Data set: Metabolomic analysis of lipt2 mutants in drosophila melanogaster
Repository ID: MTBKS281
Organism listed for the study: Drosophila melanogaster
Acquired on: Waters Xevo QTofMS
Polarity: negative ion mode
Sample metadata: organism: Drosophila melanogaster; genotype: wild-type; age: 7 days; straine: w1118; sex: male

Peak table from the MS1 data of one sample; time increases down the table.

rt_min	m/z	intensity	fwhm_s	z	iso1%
14.31	99.049	8.1e0	8	-	-
14.31	60.020	6.1e0	4	-	-
14.31	180.872	3.0e0	5	-	-
14.33	268.100	2.6e1	3	-	-
14.33	157.995	1.4e1	5	-	-
14.33	135.045	6.1e0	13	-	-
14.34	309.158	1.0e1	4	-	-
14.34	129.021	8.1e0	5	-	-
14.35	102.957	1.7e1	2	-	-
14.35	184.058	1.2e1	11	-	-
14.35	169.050	1.2e1	13	-	-
14.35	114.050	5.1e0	5	-	-
14.36	92.930	1.1e1	5	-	-
14.36	120.935	6.9e0	6	-	-
14.37	387.240	1.9e1	4	-	-
14.37	141.099	7.7e0	6	-	-
14.41	244.152	2.9e1	5	-	-
14.41	143.037	1.2e1	9	-	-
14.41	129.018	1.0e1	6	-	-
14.42	219.047	3.7e1	12	-	-
14.42	171.101	1.4e1	6	-	-
14.42	567.298	1.2e1	3	-	-
14.42	168.992	1.0e1	6	-	-
14.42	132.945	6.1e0	4	-	-
14.43	164.021	2.4e1	26	-	-
14.43	209.157	2.1e1	4	-	-
14.43	197.806	1.0e1	7	-	-
14.44	199.138	1.1e1	6	-	-
14.45	242.174	3.7e1	5	-	-
14.45	119.032	2.3e1	7	-	-
14.47	117.018	8.1e0	17	-	-
14.48	219.044	3.7e1	3	-	-
14.48	240.166	2.1e1	7	-	-
14.48	370.216	1.5e1	6	-	-
14.48	479.257	3.9e0	6	-	-
14.49	181.071	3.8e1	57	-	-
14.49	74.943	1.7e1	22	-	-
14.50	209.159	3.0e1	5	-	-
14.50	280.134	1.5e1	11	-	-
14.51	87.045	1.6e1	15	-	-
14.52	156.104	2.7e1	5	-	-
14.54	257.183	2.6e1	4	-	-
14.54	328.210	1.7e1	6	-	-
14.55	180.853	3.0e0	3	-	-
14.56	387.200	2.7e1	5	-	-
14.56	159.048	1.4e1	4	-	-
14.56	345.156	1.4e1	6	-	-
14.57	226.150	3.8e1	6	-	-
14.57	511.103	1.8e1	4	-	-
14.57	133.014	1.3e1	6	-	-
14.57	94.923	8.1e0	4	-	-
14.58	182.991	3.0e1	8	-	-
14.58	296.183	1.4e1	10	-	-
14.58	425.245	1.2e1	4	-	-
14.58	525.110	7.7e0	4	-	-
14.58	154.867	6.1e0	5	-	-
14.58	110.904	6.0e0	4	-	-
14.59	243.160	2.7e1	6	-	-
14.59	242.166	1.3e1	6	-	-
14.59	137.033	1.2e1	6	-	-
14.61	667.349	1.2e1	6	-	-
14.61	439.241	8.1e0	8	-	-
14.62	325.197	2.2e1	4	-	-
14.62	98.944	1.1e1	4	-	-
14.62	155.112	1.1e1	6	-	-
14.63	313.216	3.0e1	6	-	-
14.63	258.175	2.8e1	5	-	-
14.63	351.032	2.6e1	6	-	-
14.64	297.051	2.8e1	6	-	-
14.64	320.196	2.4e1	5	-	-
14.64	477.089	2.2e1	5	-	-
14.64	353.036	1.7e1	6	-	-
14.64	479.081	1.4e1	4	-	-
14.64	132.867	1.3e1	9	-	-
14.64	158.992	1.1e1	11	-	-
14.64	191.097	9.1e0	7	-	-
14.65	223.027	3.4e1	4	-	-
14.65	92.929	1.3e1	12	-	-
14.66	345.159	3.8e1	4	-	-
14.66	353.028	1.1e1	6	-	-
14.66	87.048	9.1e0	6	-	-
14.66	165.018	8.0e0	6	-	-
14.66	504.065	6.9e0	8	-	-
14.70	273.177	2.3e1	3	-	-
14.70	94.925	8.1e0	5	-	-
14.70	162.987	6.1e0	3	-	-
14.72	132.943	1.3e1	6	-	-
14.72	415.198	1.0e1	7	-	-
14.72	87.011	7.1e0	15	-	-
14.72	393.297	4.4e0	9	-	-
14.73	102.934	1.4e1	5	-	-
14.73	401.130	7.8e0	5	-	-
14.73	110.901	7.1e0	6	-	-
14.75	629.094	3.7e1	8	1	32
14.75	255.232	2.2e1	6	-	-
14.75	197.807	1.3e1	3	-	-
14.75	639.130	1.3e1	6	-	-
14.76	153.871	1.2e1	6	-	-
14.76	199.171	9.3e0	8	-	-
14.77	135.891	1.5e1	6	-	-
14.78	255.228	2.9e1	6	-	-
14.78	169.125	2.1e1	4	-	-
14.78	506.321	1.9e1	6	-	-
14.78	543.101	1.8e1	4	-	-
14.78	375.192	1.2e1	4	-	-
14.79	131.944	3.4e1	8	-	-
14.79	117.019	6.1e0	8	-	-
14.80	230.176	3.4e1	4	-	-
14.80	367.245	2.5e1	7	-	-
14.80	73.031	1.6e1	4	-	-
14.80	141.095	1.3e1	5	-	-
14.82	551.121	9.8e0	4	-	-
14.82	142.017	6.1e0	4	-	-
14.83	450.170	2.1e1	6	-	-
14.83	137.891	1.4e1	6	-	-
14.83	94.927	1.1e1	8	-	-
14.84	309.209	2.7e1	6	-	-
14.84	312.229	2.2e1	7	-	-
14.84	444.337	1.5e1	6	-	-
14.85	128.956	3.5e1	18	-	-
14.85	197.812	1.6e1	6	-	-
14.85	169.048	7.0e0	10	-	-
14.86	383.175	2.8e1	8	-	-
14.86	347.194	2.4e1	10	-	-
14.86	87.045	1.1e1	11	-	-
14.87	774.535	1.7e1	6	-	-
14.89	200.859	2.0e1	3	-	-
14.90	208.093	1.8e1	5	-	-
14.90	74.944	1.2e1	7	-	-
14.90	168.984	8.1e0	6	-	-
14.92	497.296	1.9e1	6	-	-
14.92	902.587	1.1e1	6	-	-
14.92	141.091	8.1e0	6	-	-
14.92	619.447	4.1e0	7	-	-
14.93	223.080	1.3e1	7	-	-
14.93	137.898	1.1e1	7	-	-
14.94	405.300	2.5e1	8	-	-
14.94	133.010	1.7e1	5	-	-
14.96	202.093	3.5e1	17	-	-
14.96	519.257	3.0e1	4	-	-
14.96	201.861	1.5e1	6	-	-
14.96	662.439	9.6e0	3	-	-
14.97	505.335	2.0e1	8	-	-
14.97	431.325	1.8e1	3	-	-
14.97	736.483	1.5e1	4	-	-
14.97	115.002	1.1e1	14	-	-
14.97	629.231	4.5e0	8	-	-
14.98	135.895	3.7e1	10	-	-
14.98	164.023	3.4e1	17	-	-
14.98	182.986	2.5e1	7	-	-
14.99	230.867	3.2e1	9	-	-
14.99	132.870	3.1e1	3	-	-
14.99	438.113	2.1e1	9	-	-
14.99	759.499	1.5e1	6	-	-
14.99	152.873	8.1e0	5	-	-
15.00	132.905	1.4e1	6	-	-
15.00	900.593	1.3e1	10	-	-
15.01	489.356	1.5e1	4	-	-
15.01	234.008	7.1e0	6	-	-
15.03	660.448	1.5e1	9	-	-
15.03	716.486	8.1e0	5	-	-
15.04	377.090	1.7e1	9	-	-
15.04	256.242	1.6e1	7	-	-
15.04	87.008	1.0e1	6	-	-
15.05	281.245	3.6e1	6	-	-
15.06	405.139	3.8e1	5	-	-
15.06	735.459	3.5e1	6	-	-
15.06	349.206	2.4e1	3	-	-
15.07	532.453	2.5e1	3	-	-
15.07	789.554	2.3e1	6	-	-
15.07	699.491	2.0e1	8	-	-
15.07	439.282	1.9e1	6	-	-
15.07	461.337	1.8e1	4	-	-
15.07	334.232	1.7e1	3	-	-
15.07	154.873	5.1e0	4	-	-
15.08	371.195	3.5e1	4	-	-
15.08	775.540	2.9e1	4	-	-
15.08	764.501	1.7e1	15	-	-
15.10	135.897	2.7e1	6	-	-
15.10	677.397	1.3e1	3	-	-
15.10	619.459	8.7e0	6	-	-
15.11	181.073	3.5e1	13	-	-
15.11	405.309	2.8e1	3	-	-
15.11	368.246	2.8e1	6	-	-
15.11	754.562	1.6e1	3	-	-
15.11	145.054	1.4e1	6	-	-
15.11	168.989	9.1e0	6	-	-
15.11	87.046	7.4e0	13	-	-
15.12	469.296	2.4e1	5	-	-
15.12	152.876	1.0e1	6	-	-
15.12	116.928	9.1e0	11	-	-
15.13	227.978	2.6e1	3	-	-
15.14	128.034	2.3e1	8	-	-
15.14	90.030	8.1e0	11	-	-
15.15	284.268	2.9e1	8	-	-
15.15	161.915	2.7e1	14	-	-
15.17	796.605	2.6e1	6	-	-
15.17	91.004	1.6e1	9	-	-
15.18	491.366	1.5e1	7	-	-
15.19	662.432	2.3e1	8	-	-
